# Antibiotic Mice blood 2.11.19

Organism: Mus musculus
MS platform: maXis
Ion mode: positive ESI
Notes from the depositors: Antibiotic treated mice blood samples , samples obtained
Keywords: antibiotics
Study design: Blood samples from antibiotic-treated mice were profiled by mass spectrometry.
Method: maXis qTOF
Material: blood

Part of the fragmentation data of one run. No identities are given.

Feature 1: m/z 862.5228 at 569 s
m/z, Intensität
184.073, 100
185.075, 6
214.024, 6
268.002, 19
281.981, 7
284.005, 38
505.476, 6
623.509, 8
660.412, 6
673.513, 6

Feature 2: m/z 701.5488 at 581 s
m/z, Intensität
184.034, 6
184.074, 100
185.079, 2
333.202, 16
334.223, 3
335.208, 2
369.349, 6
370.354, 3
371.362, 3
701.541, 11

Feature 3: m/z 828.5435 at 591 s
m/z, Intensität
105.072, 6
161.127, 6
162.137, 4
184.073, 100
185.075, 17
203.177, 5
361.281, 12
647.505, 18
648.497, 6
810.539, 5

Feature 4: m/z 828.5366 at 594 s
m/z, Intensität
93.072, 5
184.074, 100
185.072, 6
186.086, 10
203.175, 8
219.183, 6
305.979, 11
425.334, 33
647.487, 12
828.542, 8

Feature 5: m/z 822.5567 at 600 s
m/z, Intensität
184.072, 100
185.073, 12
186.071, 9
284.003, 11
285.003, 6
378.139, 7
665.274, 6
674.236, 5
763.471, 6
818.580, 6

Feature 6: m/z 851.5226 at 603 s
m/z, Intensität
184.071, 35
207.998, 16
266.000, 7
268.003, 44
269.003, 15
283.998, 100
305.982, 10
322.008, 21
551.502, 35
552.541, 8

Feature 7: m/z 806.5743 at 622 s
m/z, Intensität
146.980, 15
184.038, 5
184.074, 100
185.078, 16
369.357, 5
625.506, 5
749.488, 3
749.529, 3
750.517, 4
806.566, 5

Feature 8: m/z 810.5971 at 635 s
m/z, Intensität
86.093, 3
146.982, 11
184.072, 100
185.076, 14
369.351, 6
625.523, 3
626.513, 4
627.533, 3
749.497, 4
810.586, 7

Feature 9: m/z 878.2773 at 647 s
m/z, Intensität
146.982, 19
184.075, 59
207.998, 47
268.001, 45
268.996, 17
283.998, 100
305.981, 52
322.012, 18
551.505, 21
577.515, 21

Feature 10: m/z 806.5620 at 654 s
m/z, Intensität
146.980, 15
184.073, 100
185.074, 4
224.878, 5
239.048, 4
369.350, 4
625.517, 11
627.546, 4
749.507, 6
750.509, 6

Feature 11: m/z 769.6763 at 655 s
m/z, Intensität
146.978, 12
184.049, 6
184.074, 100
213.007, 5
231.024, 6
234.225, 5
281.116, 5
369.347, 15
388.251, 6
484.387, 7

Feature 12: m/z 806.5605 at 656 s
m/z, Intensität
146.982, 36
184.073, 100
247.238, 5
335.145, 5
436.184, 6
524.318, 5
604.529, 5
625.529, 11
627.505, 6
749.502, 12

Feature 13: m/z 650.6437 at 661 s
m/z, Intensität
99.107, 6
142.929, 6
208.217, 5
232.086, 6
252.265, 9
264.265, 100
265.272, 18
281.050, 5
282.271, 20
371.341, 6

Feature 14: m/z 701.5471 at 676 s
m/z, Intensität
184.073, 57
311.126, 5
316.164, 6
333.203, 100
334.201, 20
335.211, 5
362.028, 5
367.323, 5
370.344, 9
701.547, 74

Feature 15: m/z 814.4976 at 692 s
m/z, Intensität
184.073, 100
185.077, 8
242.810, 7
264.270, 15
602.430, 7
629.469, 11
756.549, 7
757.530, 9
771.518, 7
812.506, 9

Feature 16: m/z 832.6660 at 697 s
m/z, Intensität
86.098, 5
146.979, 5
184.072, 100
185.079, 7
390.169, 4
649.462, 4
650.516, 6
717.539, 6
774.521, 6
832.662, 25

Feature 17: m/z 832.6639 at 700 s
m/z, Intensität
138.066, 3
146.979, 7
167.984, 3
184.074, 100
185.073, 3
649.510, 5
651.568, 5
773.524, 5
775.513, 3
832.668, 17

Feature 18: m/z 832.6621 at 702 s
m/z, Intensität
146.980, 6
184.071, 100
207.993, 4
405.186, 3
551.491, 3
716.509, 3
717.541, 3
773.537, 8
774.536, 4
832.669, 21

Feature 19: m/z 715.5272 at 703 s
m/z, Intensität
248.240, 3
291.086, 3
333.200, 33
334.216, 5
335.215, 3
367.329, 3
369.352, 4
405.305, 6
713.648, 3
715.527, 100

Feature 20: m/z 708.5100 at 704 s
m/z, Intensität
439.198, 12
495.265, 62
496.269, 11
551.329, 91
552.327, 27
607.390, 100
608.398, 37
663.456, 69
664.459, 30
665.456, 8

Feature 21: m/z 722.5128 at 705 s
m/z, Intensität
495.263, 56
496.277, 14
551.324, 100
552.335, 28
607.290, 9
607.384, 81
608.392, 39
663.451, 42
664.456, 20
685.443, 51

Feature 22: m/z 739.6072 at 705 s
m/z, Intensität
184.050, 3
184.077, 12
205.199, 3
367.352, 3
369.353, 3
383.331, 100
384.333, 21
385.327, 4
608.391, 2
685.442, 5

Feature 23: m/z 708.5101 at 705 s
m/z, Intensität
439.206, 12
495.268, 84
496.269, 22
551.327, 100
552.330, 38
553.327, 6
607.392, 78
608.394, 36
663.453, 50
664.456, 27

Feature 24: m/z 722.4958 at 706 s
m/z, Intensität
439.203, 15
495.263, 77
496.264, 30
551.329, 100
552.332, 28
607.392, 100
608.394, 51
663.459, 41
664.453, 21
685.438, 68

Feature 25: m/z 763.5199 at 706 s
m/z, Intensität
101.070, 40
102.075, 5
102.125, 5
104.104, 2
184.072, 100
185.079, 15
367.137, 2
552.273, 2
607.382, 2
621.512, 2

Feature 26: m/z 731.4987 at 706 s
m/z, Intensität
184.074, 100
363.180, 4
367.341, 3
531.537, 3
601.503, 3
685.428, 3
686.373, 4
686.442, 11
687.451, 14
688.451, 4

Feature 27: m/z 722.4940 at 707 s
m/z, Intensität
495.263, 74
496.269, 19
551.326, 100
552.332, 33
553.340, 12
607.389, 83
608.396, 38
663.453, 64
664.463, 21
685.435, 64

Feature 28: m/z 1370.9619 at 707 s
m/z, Intensität
383.335, 4
663.446, 15
664.458, 17
665.460, 8
688.265, 3
708.511, 100
709.341, 3
709.450, 7
709.524, 31
710.504, 11

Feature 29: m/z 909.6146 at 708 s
m/z, Intensität
124.085, 49
125.091, 9
206.141, 7
245.132, 4
247.165, 100
248.170, 18
383.346, 5
385.333, 5
685.442, 8
686.422, 5

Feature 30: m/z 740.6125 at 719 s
m/z, Intensität
123.116, 5
184.076, 15
197.068, 5
205.195, 5
369.351, 15
370.296, 5
370.370, 7
383.329, 100
384.334, 31
385.338, 11
